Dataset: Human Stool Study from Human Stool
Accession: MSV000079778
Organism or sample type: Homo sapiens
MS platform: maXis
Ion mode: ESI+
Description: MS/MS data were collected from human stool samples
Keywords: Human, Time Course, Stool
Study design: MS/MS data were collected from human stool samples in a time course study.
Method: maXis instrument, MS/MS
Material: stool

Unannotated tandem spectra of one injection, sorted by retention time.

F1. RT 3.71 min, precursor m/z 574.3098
156.012:1000
287.016:660
279.132:519
285.020:467
108.045:321
157.015:172
286.025:167
129.105:124
288.019:113
158.007:111
201.122:105
342.203:99
198.089:99
289.016:94
187.091:91
136.080:91
275.135:90
187.155:88

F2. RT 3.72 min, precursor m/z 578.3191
279.134:1000
201.123:240
183.114:220
281.132:202
280.134:191
156.010:184
282.184:175
187.142:147
120.080:146
251.148:140
130.048:138
285.023:138
176.110:134
215.141:132
184.111:128
185.164:121
398.232:121
159.083:118

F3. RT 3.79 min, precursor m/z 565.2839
565.282:1000
156.013:298
285.022:249
280.108:160
380.144:106
185.169:102
217.111:101
200.141:99
279.128:95
136.074:93
419.178:88
129.102:88
563.274:83
197.120:78
203.105:76
281.121:74
450.168:74
244.124:70

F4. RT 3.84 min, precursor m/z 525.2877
525.288:1000
136.075:210
229.153:174
120.080:125
185.165:116
279.135:113
170.030:112
181.096:95
374.236:95
215.138:94
198.094:89
201.122:87
331.209:80
280.140:77
356.160:76
268.922:75
341.220:75
312.138:74

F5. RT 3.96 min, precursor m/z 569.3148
569.314:1000
229.156:51
156.009:36
245.111:31
136.076:30
141.099:28
214.161:28
173.127:27
213.088:25
230.106:25
129.104:25
288.255:25
308.074:25
566.275:24
388.141:23
229.072:22
457.246:22
484.215:21

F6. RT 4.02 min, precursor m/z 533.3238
185.166:1000
136.075:581
428.256:535
411.232:445
213.162:379
314.185:369
132.108:329
410.212:317
187.069:292
369.224:281
183.111:276
200.133:274
322.180:274
142.124:271
212.098:271
228.136:266
381.675:251
275.125:249

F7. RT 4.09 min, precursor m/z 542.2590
136.077:1000
278.113:875
233.091:500
186.124:402
265.157:354
120.082:337
487.155:314
261.083:279
199.181:250
129.101:237
250.120:199
229.152:192
215.140:191
234.095:171
332.160:168
214.121:161
410.127:160
103.041:154

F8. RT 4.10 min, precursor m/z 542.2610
136.076:1000
487.159:634
278.114:523
215.137:337
261.092:269
214.123:267
279.116:249
186.121:241
199.178:187
201.123:184
227.098:182
234.103:182
187.108:179
119.052:176
155.120:176
233.096:176
265.154:174
213.095:168

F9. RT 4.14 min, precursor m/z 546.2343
487.157:1000
187.107:793
411.108:436
488.160:378
173.128:321
546.227:299
412.116:271
333.097:269
171.153:261
120.079:250
418.249:241
225.077:226
315.161:222
195.114:218
215.146:218
240.133:218
455.130:216
334.095:212

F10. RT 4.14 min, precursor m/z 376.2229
120.082:1000
217.138:366
219.148:269
172.114:242
279.170:191
263.141:152
247.145:147
229.153:129
233.165:113
121.085:110
103.058:109
104.055:107
183.149:92
136.073:78
214.152:77
338.175:68
230.166:63
178.091:61

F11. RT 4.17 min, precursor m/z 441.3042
229.155:1000
185.165:529
199.179:474
227.174:448
213.160:361
217.152:302
183.150:253
116.071:224
159.087:201
228.172:190
314.140:180
316.181:167
169.133:163
230.157:162
197.036:158
209.132:147
263.112:147
435.216:147

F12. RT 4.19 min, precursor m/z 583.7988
229.154:1000
189.122:509
129.104:494
143.117:483
336.157:455
199.179:445
136.075:427
272.159:365
159.099:350
299.170:347
227.176:342
129.070:334
230.075:321
543.278:314
276.134:303
132.102:301
209.087:301
186.123:283

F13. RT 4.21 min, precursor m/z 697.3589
697.359:1000
242.151:119
215.137:114
136.075:111
457.247:109
195.111:107
182.080:105
129.101:99
360.192:98
326.138:92
160.114:88
422.177:81
250.024:79
373.159:75
202.058:74
337.138:74
347.094:73
497.767:73

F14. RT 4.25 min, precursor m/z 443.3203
185.163:1000
120.081:510
276.135:458
213.163:335
227.102:324
159.091:313
159.072:305
269.128:268
340.188:259
333.153:253
136.074:251
129.103:236
365.204:236
231.164:225
118.088:224
263.132:222
233.048:220
169.134:218

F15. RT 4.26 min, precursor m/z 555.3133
229.154:1000
217.116:524
199.179:255
230.158:206
355.159:205
218.127:173
258.107:169
329.244:151
120.080:141
173.127:130
226.116:129
454.222:129
205.095:128
183.149:123
129.105:122
284.127:122
136.075:119
368.153:119

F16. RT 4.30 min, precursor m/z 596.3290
223.155:1000
226.156:729
110.072:692
129.103:593
346.221:577
251.149:539
364.231:391
178.133:346
341.182:240
347.225:213
130.065:207
458.259:192
596.328:188
459.258:181
313.190:175
284.140:152
538.291:145
484.244:144

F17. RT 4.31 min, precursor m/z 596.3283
223.156:1000
251.151:937
110.073:906
226.155:832
346.222:790
364.234:506
129.104:483
596.326:418
341.180:361
120.083:300
224.161:294
159.088:284
361.207:282
284.140:275
173.094:263
458.254:254
178.133:242
130.067:223

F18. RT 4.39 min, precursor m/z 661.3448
201.123:1000
229.118:258
161.093:169
129.064:150
202.125:146
359.150:135
257.125:106
218.117:98
196.093:95
299.217:91
309.092:90
156.099:89
411.188:88
373.213:85
215.138:84
230.123:83
517.309:83
199.070:82

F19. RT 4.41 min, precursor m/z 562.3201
263.137:1000
120.082:345
201.123:342
264.142:312
215.140:301
166.086:279
285.154:239
302.151:236
213.156:207
350.166:204
157.096:186
111.986:183
185.165:174
279.165:167
212.149:164
300.195:162
344.148:159
203.114:158

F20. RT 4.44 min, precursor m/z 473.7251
195.086:1000
230.113:568
167.093:557
120.082:488
178.061:361
110.072:307
308.169:293
213.087:255
122.073:226
423.196:169
269.139:156
297.135:141
121.083:139
228.132:134
229.150:131
257.082:121
159.090:118
424.211:115

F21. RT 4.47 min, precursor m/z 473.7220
195.088:1000
120.081:580
167.092:511
230.114:495
110.073:440
178.063:362
423.198:345
213.087:256
308.175:248
196.090:215
297.133:202
342.149:178
159.088:174
269.135:162
251.150:157
150.067:149
201.124:140
229.153:133

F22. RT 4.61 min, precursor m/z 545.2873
545.285:1000
542.779:365
229.154:349
542.282:341
349.198:267
136.076:260
543.279:243
133.086:240
187.145:211
111.048:204
159.090:195
199.092:192
120.085:188
269.116:187
163.025:180
307.133:180
225.113:176
155.080:173

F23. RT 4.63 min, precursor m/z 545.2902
545.284:1000
155.069:345
133.082:318
542.281:298
211.146:286
229.152:264
120.081:252
177.113:228
197.129:221
123.043:208
220.106:206
297.076:202
173.087:196
299.167:196
256.107:194
136.077:180
349.183:168
217.102:165

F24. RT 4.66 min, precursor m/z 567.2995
567.297:1000
564.794:447
564.288:433
565.290:206
133.086:200
111.044:158
217.104:158
261.129:150
166.089:135
210.084:129
223.157:123
476.243:121
395.124:116
563.600:115
279.081:113
159.092:111
265.114:111
218.073:107

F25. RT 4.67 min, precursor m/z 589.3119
589.312:1000
133.086:360
229.154:313
166.084:230
195.092:196
173.128:193
217.101:186
315.069:173
586.807:166
505.142:160
395.157:156
262.117:150
587.264:149
586.302:141
200.143:139
215.140:137
287.144:133
129.101:126

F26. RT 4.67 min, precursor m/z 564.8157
133.086:1000
305.156:718
349.184:696
279.131:646
243.128:618
542.265:600
173.078:568
349.178:532
393.213:505
361.183:495
445.185:495
199.095:491
411.134:482
206.102:478
277.095:468
233.069:450
261.123:446
365.135:446

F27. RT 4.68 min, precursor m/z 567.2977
567.298:1000
564.787:290
564.285:239
565.296:180
139.085:150
201.126:142
437.234:128
136.075:117
305.152:109
481.275:104
187.150:99
243.127:99
393.206:95
367.121:94
148.058:87
133.084:81
177.116:81
207.106:75

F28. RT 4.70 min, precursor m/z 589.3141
589.310:1000
120.080:340
133.086:330
586.293:277
375.203:231
227.174:227
587.296:197
217.114:194
565.302:178
155.071:173
243.127:171
229.149:159
201.120:152
227.105:152
239.152:150
365.189:139
574.168:136
233.160:134

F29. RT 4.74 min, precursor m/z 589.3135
589.313:1000
587.307:199
586.803:185
586.300:157
393.218:92
217.110:90
229.153:83
305.152:73
349.180:64
565.282:64
215.136:63
133.086:62
261.130:61
177.115:59
437.239:58
277.088:57
288.150:57
361.161:55

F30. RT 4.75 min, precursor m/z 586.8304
261.126:1000
349.177:885
133.084:806
305.158:631
131.072:599
564.280:583
419.228:544
437.237:544
387.134:540
233.070:536
120.079:516
393.205:500
126.093:496
565.284:488
210.119:464
366.176:421
129.102:413
201.117:413

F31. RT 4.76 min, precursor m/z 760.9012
201.123:1000
219.134:553
229.119:469
173.091:282
272.160:232
129.102:187
498.222:161
580.803:135
344.142:131
445.194:121
145.098:116
270.108:116
446.200:111
118.084:103
516.226:103
257.122:97
429.208:96
186.087:94

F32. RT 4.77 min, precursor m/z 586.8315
133.087:1000
156.071:592
99.043:581
214.158:577
239.148:574
349.180:566
155.066:504
393.205:497
111.042:493
437.235:493
210.122:478
197.135:441
113.060:430
243.134:419
331.170:419
305.157:415
585.299:415
177.108:408

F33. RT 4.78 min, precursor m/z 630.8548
258.160:1000
349.181:934
393.203:725
187.085:682
133.086:664
159.093:664
217.105:664
228.133:664
400.195:659
229.157:630
173.121:607
160.097:531
401.190:521
485.234:507
482.269:488
376.185:483
189.048:479
261.130:464

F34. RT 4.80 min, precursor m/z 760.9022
201.124:1000
219.132:742
229.120:491
173.093:332
580.798:306
344.148:231
290.172:188
217.079:186
518.319:182
641.367:182
517.287:180
581.331:180
445.188:179
453.116:179
145.093:177
383.230:175
120.081:174
257.129:172

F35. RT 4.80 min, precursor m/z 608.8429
470.266:1000
133.087:851
486.261:839
345.183:821
344.171:742
343.165:569
261.132:509
155.069:330
487.271:300
199.098:286
393.207:279
306.159:251
303.086:244
182.077:235
120.082:225
166.087:225
469.252:219
229.160:216

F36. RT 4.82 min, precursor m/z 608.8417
345.179:1000
486.259:669
470.265:470
393.209:460
133.086:436
343.166:383
349.183:294
468.236:280
177.115:276
481.263:270
120.080:259
303.083:249
217.100:241
586.305:226
591.324:226
471.268:223
346.183:207
261.137:197

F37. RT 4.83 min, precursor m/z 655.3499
655.353:1000
652.838:177
133.086:130
652.346:129
261.134:83
120.082:77
349.178:71
185.127:70
305.151:69
213.117:67
653.410:67
593.392:63
229.157:62
481.257:60
263.140:57
653.349:56
199.098:55
653.840:54

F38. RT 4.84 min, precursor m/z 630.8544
349.180:1000
133.086:990
177.109:778
481.268:576
331.171:488
229.156:446
173.128:421
305.154:404
393.207:404
137.055:374
155.071:374
159.090:362
226.117:340
200.144:313
438.242:308
283.180:301
375.191:296
316.122:286

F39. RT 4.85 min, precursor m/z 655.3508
655.352:1000
652.839:209
133.085:162
393.214:142
652.336:133
653.341:131
630.313:124
120.081:120
481.261:116
437.240:109
229.155:102
177.110:101
189.059:85
484.240:84
589.283:84
438.239:81
593.373:72
636.322:71

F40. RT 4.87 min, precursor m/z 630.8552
133.086:1000
217.106:830
481.260:755
437.234:585
177.109:579
525.292:576
305.157:557
111.045:445
485.251:423
95.048:412
321.121:406
438.239:404
547.269:376
394.222:365
173.128:342
261.131:337
393.210:329
412.219:329

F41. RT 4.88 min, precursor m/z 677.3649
677.364:1000
674.859:265
674.357:191
393.210:101
675.860:87
213.152:83
349.181:80
373.177:79
481.270:74
675.350:73
263.146:70
305.158:68
263.100:68
437.239:66
525.290:65
177.112:64
301.114:62
229.111:61

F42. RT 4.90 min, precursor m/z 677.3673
677.363:1000
133.086:162
674.352:127
350.132:125
675.353:124
120.080:99
525.288:99
393.206:94
302.144:80
285.090:73
482.270:72
349.182:71
438.237:70
215.141:70
449.201:69
674.852:68
137.056:68
227.097:68

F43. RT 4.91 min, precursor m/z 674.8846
133.086:1000
177.112:651
437.235:480
217.104:388
393.211:333
229.151:318
120.084:290
195.120:272
235.110:268
349.187:265
438.244:265
159.090:257
337.117:254
261.132:230
303.138:224
185.130:211
302.150:206
305.160:206

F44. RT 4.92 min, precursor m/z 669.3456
212.104:1000
325.187:488
482.200:379
454.204:302
239.112:288
184.107:266
167.082:237
223.111:215
133.087:198
120.082:195
110.071:187
215.136:177
166.082:168
308.167:155
466.230:153
669.355:153
382.209:144
438.203:142

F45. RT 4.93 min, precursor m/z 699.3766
699.377:1000
696.869:150
696.369:132
305.148:111
437.230:95
349.181:76
633.342:58
653.325:56
697.362:55
120.085:54
155.065:54
655.361:54
133.084:52
379.104:50
551.310:50
386.169:49
302.150:49
432.194:48

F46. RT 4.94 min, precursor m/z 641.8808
344.171:1000
639.326:643
345.173:561
177.109:526
470.258:524
638.323:494
525.284:446
343.168:345
346.178:330
133.088:313
481.262:273
305.146:258
349.180:241
341.177:219
514.240:213
438.241:211
471.256:206
327.203:203

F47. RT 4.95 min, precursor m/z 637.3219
344.173:1000
343.164:417
637.322:291
345.175:238
469.254:188
512.240:105
470.258:74
513.242:43
346.183:42
285.159:38
468.249:37
329.143:33
634.340:22
633.845:21

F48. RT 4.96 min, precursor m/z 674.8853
133.087:1000
177.112:762
481.258:741
393.207:426
437.234:384
155.070:376
261.132:357
305.159:353
525.291:353
199.096:330
482.262:303
195.116:284
217.110:268
229.163:244
375.201:242
609.314:242
652.349:217
349.184:216

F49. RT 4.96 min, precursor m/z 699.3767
699.374:1000
133.085:387
696.365:162
175.097:155
177.111:144
229.155:141
481.256:139
696.871:138
697.364:118
137.061:114
219.127:104
197.130:100
178.114:98
584.268:96
166.084:95
235.104:95
97.067:88
147.074:86

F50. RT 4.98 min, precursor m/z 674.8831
133.085:1000
437.236:571
481.257:566
305.158:483
393.206:395
525.288:364
261.130:355
177.112:305
287.149:281
394.208:276
131.071:236
243.124:233
213.161:231
177.082:229
263.103:228
195.127:222
144.074:217
349.186:217

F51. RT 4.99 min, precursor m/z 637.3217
344.173:1000
343.165:367
637.320:317
469.250:231
345.174:198
512.239:153
120.083:87
513.237:78
468.246:57
299.141:56
470.258:56
263.143:50
217.135:48
189.114:46
303.121:46
396.219:45
180.102:43
323.182:42

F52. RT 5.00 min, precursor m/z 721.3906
721.391:1000
718.376:119
437.232:112
133.084:98
719.883:82
655.362:76
525.281:71
261.122:65
120.081:63
719.385:59
718.986:57
177.114:55
421.223:51
211.147:48
137.058:44
287.153:42
350.188:42
560.307:42

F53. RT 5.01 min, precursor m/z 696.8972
133.088:1000
525.286:767
437.232:607
393.210:556
481.262:549
177.115:475
419.221:446
287.156:436
217.105:393
155.071:371
261.136:331
310.174:316
350.176:304
309.165:302
555.795:302
609.310:302
375.199:300
120.082:292

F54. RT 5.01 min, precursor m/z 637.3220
344.173:1000
343.164:309
637.319:282
469.254:250
345.173:177
120.080:157
512.238:130
287.133:109
470.259:104
263.139:102
136.079:99
255.118:85
159.092:84
229.123:79
513.249:79
397.172:77
346.169:76
387.224:73

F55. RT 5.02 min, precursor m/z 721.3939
721.393:1000
133.087:332
718.389:292
120.083:145
437.239:139
227.100:119
177.112:119
175.097:109
655.849:103
655.368:89
261.124:86
719.382:86
159.085:82
559.753:81
718.877:79
525.302:79
263.135:75
195.109:75

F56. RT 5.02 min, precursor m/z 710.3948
438.231:1000
195.112:953
535.284:947
120.081:819
240.172:761
116.072:755
437.235:625
439.232:589
318.147:556
308.195:494
420.226:486
183.145:453
101.070:436
685.343:422
177.111:419
212.103:411
557.304:395
393.206:381

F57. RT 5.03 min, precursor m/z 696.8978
133.087:1000
177.111:835
481.263:313
349.184:311
393.211:309
570.321:298
111.044:291
305.159:269
437.233:256
525.279:254
144.081:249
166.090:243
185.093:236
381.186:218
526.291:218
591.300:218
261.127:216
155.070:208

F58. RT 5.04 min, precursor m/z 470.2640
345.180:1000
470.263:526
346.183:235
166.086:200
180.101:200
126.092:189
344.169:172
120.084:169
303.171:169
152.072:156
110.072:153
437.240:137
182.092:132
156.077:117
468.302:105
233.068:96
272.153:94
393.228:90

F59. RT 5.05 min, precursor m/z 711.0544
438.234:1000
226.118:913
195.114:658
116.072:635
212.101:608
133.086:530
535.293:497
261.134:450
211.144:443
614.333:436
155.080:400
557.306:392
323.166:387
481.260:371
405.256:365
633.346:360
349.182:356
460.251:340

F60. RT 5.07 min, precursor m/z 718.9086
133.086:1000
177.112:725
349.184:602
305.155:596
263.140:508
437.237:504
155.070:440
359.124:357
261.133:344
393.208:340
230.111:320
120.081:316
415.198:312
126.053:293
481.258:286
180.100:276
287.149:276
331.172:276

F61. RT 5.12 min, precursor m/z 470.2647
345.180:1000
470.264:540
346.185:294
166.085:191
344.172:144
180.101:81
126.092:80
178.087:77
285.162:62
272.155:62
120.082:53
187.111:47
227.169:46
347.182:41
127.098:38
273.152:35
124.073:35
199.180:34

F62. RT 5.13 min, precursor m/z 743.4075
743.401:1000
370.208:184
263.141:151
177.112:147
740.893:143
740.389:143
133.087:124
257.122:112
741.395:110
349.184:88
525.289:84
437.234:81
466.272:76
325.196:74
465.280:73
483.290:70
239.109:70
393.206:70

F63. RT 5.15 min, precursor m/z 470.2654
345.180:1000
470.264:521
346.183:414
199.180:142
126.093:134
166.086:131
180.102:116
285.164:96
209.138:83
233.094:78
134.099:75
178.083:72
256.166:71
312.166:70
227.174:69
344.172:66
310.219:62
421.273:60

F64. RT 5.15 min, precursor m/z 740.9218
133.087:1000
177.111:601
481.262:559
437.237:492
134.092:411
219.124:356
525.285:354
199.104:338
393.206:338
263.147:326
481.377:314
352.196:311
215.133:305
482.260:302
229.118:296
244.127:293
305.154:293
344.187:287

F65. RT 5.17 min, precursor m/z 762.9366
133.087:1000
305.157:585
569.318:565
349.183:509
437.240:488
177.110:406
136.076:386
137.061:357
398.176:333
476.167:327
146.066:316
692.321:292
261.123:289
201.120:278
350.130:278
394.213:266
164.073:260
375.200:257

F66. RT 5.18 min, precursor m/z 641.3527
484.244:1000
466.233:368
467.215:323
591.318:303
303.175:284
498.268:225
439.223:218
452.213:200
159.090:182
486.252:179
485.260:178
468.235:176
468.263:176
321.185:170
229.171:159
177.055:154
241.076:153
592.311:150

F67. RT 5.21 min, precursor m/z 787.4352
787.439:1000
133.085:296
784.924:191
173.128:179
166.088:171
482.256:165
217.128:161
785.926:159
784.431:156
437.235:148
525.295:146
494.214:143
257.141:136
130.071:135
233.070:135
349.190:132
263.142:131
556.242:131

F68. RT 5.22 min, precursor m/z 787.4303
787.432:1000
177.112:261
305.156:210
133.086:173
784.431:171
155.073:143
137.059:125
525.296:125
219.147:116
784.380:112
785.318:104
446.117:100
406.109:99
221.138:97
481.261:95
258.152:94
349.184:94
444.217:93

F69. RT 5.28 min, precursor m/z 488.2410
345.146:1000
346.148:250
285.126:134
120.084:98
126.093:78
327.134:77
138.102:65
189.120:65
148.079:63
317.153:62
410.209:61
162.093:58
180.101:56
288.891:51
282.113:50
333.141:50
267.115:48
468.259:48

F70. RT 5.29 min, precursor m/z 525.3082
416.351:1000
115.038:678
137.060:661
219.146:536
463.253:488
520.265:488
417.359:474
255.212:464
151.120:415
133.096:408
253.147:377
120.081:356
161.134:356
319.092:356
365.221:349
327.149:322
343.168:315
519.769:312

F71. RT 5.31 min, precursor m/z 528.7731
528.777:1000
161.134:137
519.762:130
457.214:129
120.080:127
520.280:116
159.092:107
520.752:89
251.091:86
416.348:84
457.709:77
243.103:72
229.157:71
124.112:70
166.089:68
458.201:68
456.857:67
130.070:67

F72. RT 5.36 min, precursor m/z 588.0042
343.167:1000
344.172:725
120.084:677
173.130:556
129.102:336
229.155:250
177.115:244
213.158:241
199.109:225
384.237:205
185.163:194
489.273:183
301.115:181
136.078:178
253.165:178
121.083:175
341.172:167
233.167:164

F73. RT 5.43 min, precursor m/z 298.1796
285.160:1000
166.087:854
213.139:692
126.092:610
152.070:549
211.125:531
212.132:476
225.138:447
124.076:443
180.103:417
271.144:371
286.163:352
272.150:321
198.114:287
160.076:276
178.087:267
226.148:258
108.083:184

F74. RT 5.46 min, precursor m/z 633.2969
508.214:1000
401.139:793
633.297:681
595.346:421
402.145:316
229.156:303
120.081:283
383.128:236
596.365:226
509.203:198
426.237:183
345.184:180
180.101:178
631.329:168
332.100:166
470.263:165
630.192:165
199.184:160
